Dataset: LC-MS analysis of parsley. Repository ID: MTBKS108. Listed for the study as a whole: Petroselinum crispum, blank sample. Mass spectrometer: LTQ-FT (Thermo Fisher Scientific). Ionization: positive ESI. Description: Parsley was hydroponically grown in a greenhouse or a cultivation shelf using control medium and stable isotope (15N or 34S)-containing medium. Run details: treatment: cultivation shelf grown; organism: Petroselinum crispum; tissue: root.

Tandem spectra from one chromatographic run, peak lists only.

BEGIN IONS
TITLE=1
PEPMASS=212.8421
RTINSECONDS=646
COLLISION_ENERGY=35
126.829 9
145.042 3
194.140 11
194.953 5
212.839 100
END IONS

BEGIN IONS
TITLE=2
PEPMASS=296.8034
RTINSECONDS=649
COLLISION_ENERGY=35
212.862 100
END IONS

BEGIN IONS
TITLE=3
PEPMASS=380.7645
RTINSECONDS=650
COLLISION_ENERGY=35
212.945 4
296.779 100
END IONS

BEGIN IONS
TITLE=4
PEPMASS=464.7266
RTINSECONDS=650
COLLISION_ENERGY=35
380.779 100
END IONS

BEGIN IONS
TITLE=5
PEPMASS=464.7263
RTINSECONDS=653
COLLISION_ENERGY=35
380.756 100
END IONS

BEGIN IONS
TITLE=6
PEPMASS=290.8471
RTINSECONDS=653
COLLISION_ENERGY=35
122.884 2
206.825 100
END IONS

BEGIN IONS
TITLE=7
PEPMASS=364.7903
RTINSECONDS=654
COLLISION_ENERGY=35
212.897 28
280.757 100
296.795 44
END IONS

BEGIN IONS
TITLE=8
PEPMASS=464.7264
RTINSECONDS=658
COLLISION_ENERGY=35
380.718 100
END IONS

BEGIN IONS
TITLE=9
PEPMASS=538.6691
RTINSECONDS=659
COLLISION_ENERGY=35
386.869 1
454.722 100
470.756 8
END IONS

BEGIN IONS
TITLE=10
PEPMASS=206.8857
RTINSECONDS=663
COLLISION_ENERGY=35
122.855 100
END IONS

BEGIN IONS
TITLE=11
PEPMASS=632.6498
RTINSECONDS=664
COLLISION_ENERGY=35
212.893 2
214.917 2
358.852 1
380.833 6
440.013 1
464.665 31
470.956 2
521.166 1
548.483 100
549.292 1
564.797 3
580.192 1
585.962 6
END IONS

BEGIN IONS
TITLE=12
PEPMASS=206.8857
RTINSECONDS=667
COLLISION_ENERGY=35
122.849 100
END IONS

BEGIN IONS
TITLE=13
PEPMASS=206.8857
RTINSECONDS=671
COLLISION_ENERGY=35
122.845 100
END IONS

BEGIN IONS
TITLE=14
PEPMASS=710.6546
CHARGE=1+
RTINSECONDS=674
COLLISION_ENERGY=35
290.827 5
405.865 7
428.901 10
458.713 16
508.042 5
540.356 5
542.042 40
542.754 55
543.854 5
544.612 34
574.960 10
604.492 30
625.897 73
626.635 100
634.746 14
657.979 9
664.502 29
687.437 7
END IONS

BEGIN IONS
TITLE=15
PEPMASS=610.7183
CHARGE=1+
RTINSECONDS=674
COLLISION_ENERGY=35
290.871 3
293.009 5
330.878 4
387.097 3
430.734 6
442.356 55
454.884 3
458.813 32
491.923 3
523.790 18
524.975 7
526.050 100
526.723 92
542.810 17
563.836 8
564.932 4
569.004 16
593.064 9
END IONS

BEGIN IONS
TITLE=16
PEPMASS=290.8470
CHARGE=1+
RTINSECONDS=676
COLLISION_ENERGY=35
122.884 2
206.840 100
END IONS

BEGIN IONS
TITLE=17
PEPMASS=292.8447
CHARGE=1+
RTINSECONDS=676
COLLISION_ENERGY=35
122.875 2
124.899 1
206.856 35
208.794 100
END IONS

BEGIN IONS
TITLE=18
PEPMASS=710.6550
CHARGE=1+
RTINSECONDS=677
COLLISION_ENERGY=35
290.721 4
361.372 3
458.685 19
474.982 3
542.101 5
542.782 67
604.674 6
623.978 4
624.775 6
626.619 100
643.590 3
664.149 19
664.768 24
667.262 3
668.772 19
682.723 4
687.411 13
692.829 6
END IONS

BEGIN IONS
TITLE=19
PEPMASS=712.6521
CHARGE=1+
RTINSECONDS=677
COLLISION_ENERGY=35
460.729 4
542.589 3
544.493 24
545.148 3
548.649 1
594.986 7
613.806 1
626.647 9
628.160 11
628.788 100
665.990 2
666.692 15
669.689 4
670.680 4
683.652 1
685.957 2
689.353 11
694.322 2
END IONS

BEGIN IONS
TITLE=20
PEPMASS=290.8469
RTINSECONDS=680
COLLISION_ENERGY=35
122.971 3
206.859 100
END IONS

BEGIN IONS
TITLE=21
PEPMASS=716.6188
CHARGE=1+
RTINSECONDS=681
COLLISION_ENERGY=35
381.077 2
464.815 2
548.458 3
586.425 3
630.687 3
632.567 55
670.501 100
673.746 3
674.791 5
679.640 1
692.986 4
698.105 8
698.739 14
END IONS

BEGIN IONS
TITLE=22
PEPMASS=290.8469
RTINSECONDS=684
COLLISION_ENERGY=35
122.962 2
206.809 100
END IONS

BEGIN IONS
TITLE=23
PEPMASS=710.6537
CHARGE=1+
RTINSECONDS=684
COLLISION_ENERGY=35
290.898 5
458.545 28
498.802 4
535.911 4
541.868 11
542.555 100
574.775 2
593.807 4
624.443 8
625.514 16
626.658 78
644.746 3
645.795 3
664.010 5
664.682 10
668.017 11
687.284 2
692.400 5
END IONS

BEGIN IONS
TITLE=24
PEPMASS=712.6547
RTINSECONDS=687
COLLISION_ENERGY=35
460.352 12
470.754 5
542.863 13
544.422 56
567.014 6
569.986 8
579.894 17
580.874 10
626.028 11
627.918 100
628.776 97
630.485 5
640.531 7
666.141 38
667.088 18
687.776 6
694.512 14
695.727 10
END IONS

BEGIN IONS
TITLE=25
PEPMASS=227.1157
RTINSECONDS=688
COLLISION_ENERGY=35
122.990 1
168.051 100
180.908 3
196.839 2
209.066 2
210.014 23
END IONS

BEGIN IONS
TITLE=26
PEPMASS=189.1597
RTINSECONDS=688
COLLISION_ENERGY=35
60.007 20
84.041 8
129.985 100
END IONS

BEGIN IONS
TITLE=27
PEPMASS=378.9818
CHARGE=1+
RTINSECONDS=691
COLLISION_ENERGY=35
208.925 100
362.110 1
END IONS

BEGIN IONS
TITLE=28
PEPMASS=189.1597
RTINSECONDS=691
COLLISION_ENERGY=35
60.016 21
83.960 7
130.002 100
144.129 1
END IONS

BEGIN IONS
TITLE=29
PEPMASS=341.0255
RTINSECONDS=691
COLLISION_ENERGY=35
161.135 5
203.030 3
205.008 4
209.029 76
211.039 6
212.900 75
221.206 4
240.993 24
250.044 3
280.141 7
282.141 5
284.998 11
296.986 10
307.012 2
310.850 12
322.102 15
323.040 79
324.064 100
END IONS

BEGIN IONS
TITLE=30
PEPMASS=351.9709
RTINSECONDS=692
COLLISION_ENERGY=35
181.905 23
208.891 100
212.936 2
239.101 4
274.214 2
290.054 1
292.072 1
307.150 1
333.013 1
334.097 5
END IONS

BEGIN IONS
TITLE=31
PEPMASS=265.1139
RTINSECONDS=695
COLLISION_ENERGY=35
80.939 1
110.072 1
121.990 100
126.077 2
132.987 23
143.992 52
156.066 5
219.087 1
END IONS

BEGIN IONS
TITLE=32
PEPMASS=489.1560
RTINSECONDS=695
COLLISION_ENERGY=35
204.878 2
259.093 3
268.142 2
312.013 100
312.999 18
318.993 2
342.948 2
353.073 4
356.079 8
357.118 69
358.073 11
382.792 4
391.106 4
396.987 3
445.195 4
453.457 2
471.092 35
472.177 12
END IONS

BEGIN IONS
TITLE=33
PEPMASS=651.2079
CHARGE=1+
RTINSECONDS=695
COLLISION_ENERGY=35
275.006 6
293.023 3
294.153 5
302.925 9
319.123 4
321.092 100
325.075 35
338.125 13
339.007 88
356.849 4
457.109 7
474.065 8
489.072 4
500.889 13
504.357 5
505.086 3
518.216 6
518.909 39
END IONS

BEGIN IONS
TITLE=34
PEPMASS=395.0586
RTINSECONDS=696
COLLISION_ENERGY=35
133.009 4
146.975 2
209.063 3
211.036 4
223.181 2
223.985 2
224.931 6
233.043 8
242.985 2
247.969 12
248.879 2
260.930 2
263.001 1
266.096 18
289.114 3
290.137 4
336.115 2
377.040 100
END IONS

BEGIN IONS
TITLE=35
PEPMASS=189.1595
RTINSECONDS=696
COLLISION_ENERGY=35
59.961 18
74.040 3
83.985 8
115.040 2
115.996 3
129.989 100
133.043 2
144.029 6
158.082 4
171.064 5
172.137 9
END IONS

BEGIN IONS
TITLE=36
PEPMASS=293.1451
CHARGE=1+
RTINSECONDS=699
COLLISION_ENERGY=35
130.070 6
146.980 100
275.121 5
END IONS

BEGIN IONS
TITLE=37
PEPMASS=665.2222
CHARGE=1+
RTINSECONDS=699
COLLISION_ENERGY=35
306.974 32
389.292 17
418.655 52
482.199 29
647.091 100
END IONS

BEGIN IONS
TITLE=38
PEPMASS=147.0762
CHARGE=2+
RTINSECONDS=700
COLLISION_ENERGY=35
100.988 2
129.955 100
END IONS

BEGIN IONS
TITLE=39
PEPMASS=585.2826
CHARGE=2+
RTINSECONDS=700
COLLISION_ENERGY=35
380.737 30
401.132 37
422.226 100
503.826 42
550.064 40
END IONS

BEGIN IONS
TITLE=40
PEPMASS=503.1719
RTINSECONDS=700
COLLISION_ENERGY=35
299.186 96
322.355 32
357.285 72
361.417 53
431.719 100
467.228 48
485.210 22
END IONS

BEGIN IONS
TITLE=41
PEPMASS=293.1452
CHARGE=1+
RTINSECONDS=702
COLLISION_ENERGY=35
129.947 7
146.996 100
END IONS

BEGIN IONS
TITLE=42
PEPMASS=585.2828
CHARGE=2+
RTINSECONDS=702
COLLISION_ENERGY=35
379.234 57
524.771 100
END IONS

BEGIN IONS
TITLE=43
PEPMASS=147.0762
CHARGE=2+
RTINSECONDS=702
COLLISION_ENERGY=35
100.964 2
130.010 100
END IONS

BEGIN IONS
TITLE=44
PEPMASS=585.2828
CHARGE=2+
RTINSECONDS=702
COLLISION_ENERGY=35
545.057 100
568.080 80
END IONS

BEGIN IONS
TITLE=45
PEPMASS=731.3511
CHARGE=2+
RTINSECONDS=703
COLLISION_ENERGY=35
585.224 100
673.601 88
END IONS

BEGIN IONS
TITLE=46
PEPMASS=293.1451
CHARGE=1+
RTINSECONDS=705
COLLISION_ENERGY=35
129.948 6
146.990 100
END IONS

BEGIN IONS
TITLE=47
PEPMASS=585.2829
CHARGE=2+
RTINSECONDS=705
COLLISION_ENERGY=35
634.129 100
END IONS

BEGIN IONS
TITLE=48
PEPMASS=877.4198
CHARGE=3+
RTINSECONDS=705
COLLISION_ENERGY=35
876.874 56
877.786 100
END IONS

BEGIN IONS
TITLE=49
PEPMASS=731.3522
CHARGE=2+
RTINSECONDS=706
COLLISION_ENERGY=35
374.706 40
563.119 7
585.128 15
1195.052 69
1208.686 100
END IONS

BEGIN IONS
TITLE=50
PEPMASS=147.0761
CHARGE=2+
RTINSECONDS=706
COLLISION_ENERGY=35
101.023 2
129.956 100
END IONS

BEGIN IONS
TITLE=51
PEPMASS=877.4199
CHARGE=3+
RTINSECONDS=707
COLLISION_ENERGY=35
1952.161 100
END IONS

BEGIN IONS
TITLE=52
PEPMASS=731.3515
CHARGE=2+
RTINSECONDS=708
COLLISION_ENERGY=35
480.892 20
595.318 24
713.373 32
1404.782 100
END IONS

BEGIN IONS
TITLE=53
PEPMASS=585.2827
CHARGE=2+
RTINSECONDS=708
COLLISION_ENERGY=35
335.243 100
END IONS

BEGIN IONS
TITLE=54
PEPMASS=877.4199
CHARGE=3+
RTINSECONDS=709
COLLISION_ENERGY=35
878.153 100
END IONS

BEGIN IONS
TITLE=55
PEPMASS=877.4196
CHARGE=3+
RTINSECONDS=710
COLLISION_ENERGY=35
858.570 100
END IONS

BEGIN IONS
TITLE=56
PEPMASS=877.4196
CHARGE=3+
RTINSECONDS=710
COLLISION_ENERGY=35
527.364 100
END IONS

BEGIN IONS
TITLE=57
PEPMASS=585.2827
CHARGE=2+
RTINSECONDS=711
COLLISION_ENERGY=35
405.287 19
487.348 100
568.002 81
END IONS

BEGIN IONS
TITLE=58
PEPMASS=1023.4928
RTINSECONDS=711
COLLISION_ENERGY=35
762.998 100
END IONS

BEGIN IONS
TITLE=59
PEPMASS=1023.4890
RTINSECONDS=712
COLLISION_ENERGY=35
891.359 100
END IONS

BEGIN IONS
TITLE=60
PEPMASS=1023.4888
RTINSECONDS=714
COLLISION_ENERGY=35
790.524 100
END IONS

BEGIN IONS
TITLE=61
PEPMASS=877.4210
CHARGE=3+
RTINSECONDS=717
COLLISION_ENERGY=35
877.789 100
END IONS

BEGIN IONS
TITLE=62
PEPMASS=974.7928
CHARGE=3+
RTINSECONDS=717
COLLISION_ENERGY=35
574.472 100
END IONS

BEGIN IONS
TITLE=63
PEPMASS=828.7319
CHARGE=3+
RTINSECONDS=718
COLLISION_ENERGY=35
1991.664 100
END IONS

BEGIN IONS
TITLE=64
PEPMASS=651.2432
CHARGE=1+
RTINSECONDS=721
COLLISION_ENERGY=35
633.084 100
END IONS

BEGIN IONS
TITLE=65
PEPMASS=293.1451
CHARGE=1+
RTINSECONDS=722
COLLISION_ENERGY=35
123.128 2
130.028 5
132.107 2
146.947 100
148.076 74
149.177 2
160.120 15
160.968 9
175.051 4
232.155 3
234.119 5
235.230 3
236.940 2
249.886 4
251.208 3
275.144 10
276.108 15
277.004 8
END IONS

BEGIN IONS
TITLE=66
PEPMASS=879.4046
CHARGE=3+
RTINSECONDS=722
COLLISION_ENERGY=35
879.116 100
END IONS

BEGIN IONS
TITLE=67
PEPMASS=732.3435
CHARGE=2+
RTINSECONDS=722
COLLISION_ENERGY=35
1112.653 25
1168.707 100
1411.062 34
1462.665 85
END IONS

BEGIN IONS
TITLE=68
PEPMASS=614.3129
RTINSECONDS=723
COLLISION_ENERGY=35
319.274 46
468.129 100
END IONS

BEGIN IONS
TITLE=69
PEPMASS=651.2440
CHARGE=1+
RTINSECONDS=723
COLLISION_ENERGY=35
392.480 38
432.208 36
505.064 100
553.073 51
END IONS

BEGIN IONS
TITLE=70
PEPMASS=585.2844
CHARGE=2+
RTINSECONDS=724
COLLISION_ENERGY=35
279.407 100
423.476 53
439.236 46
457.497 33
567.966 85
END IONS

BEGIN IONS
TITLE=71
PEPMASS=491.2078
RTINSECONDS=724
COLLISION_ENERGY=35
147.004 100
148.079 38
269.200 13
289.045 5
315.043 8
333.076 7
345.272 49
361.252 34
362.393 11
372.063 6
378.235 4
379.248 6
402.132 13
419.232 12
448.812 10
473.257 17
474.529 6
481.933 15
END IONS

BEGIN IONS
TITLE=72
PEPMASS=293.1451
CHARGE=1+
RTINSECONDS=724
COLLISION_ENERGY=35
130.046 5
131.023 3
147.002 100
148.051 70
160.140 4
161.179 1
202.035 8
202.758 20
204.222 1
231.863 2
233.904 7
235.097 3
248.300 3
249.271 2
249.962 1
274.927 2
275.951 9
277.096 3
END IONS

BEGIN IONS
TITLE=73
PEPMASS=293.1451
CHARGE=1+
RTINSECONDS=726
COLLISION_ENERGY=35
130.031 6
146.993 100
160.120 3
202.069 15
END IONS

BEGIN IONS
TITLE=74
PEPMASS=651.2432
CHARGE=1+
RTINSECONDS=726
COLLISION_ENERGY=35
271.306 9
342.079 18
349.297 20
413.255 10
505.378 54
519.367 19
553.196 100
623.481 14
END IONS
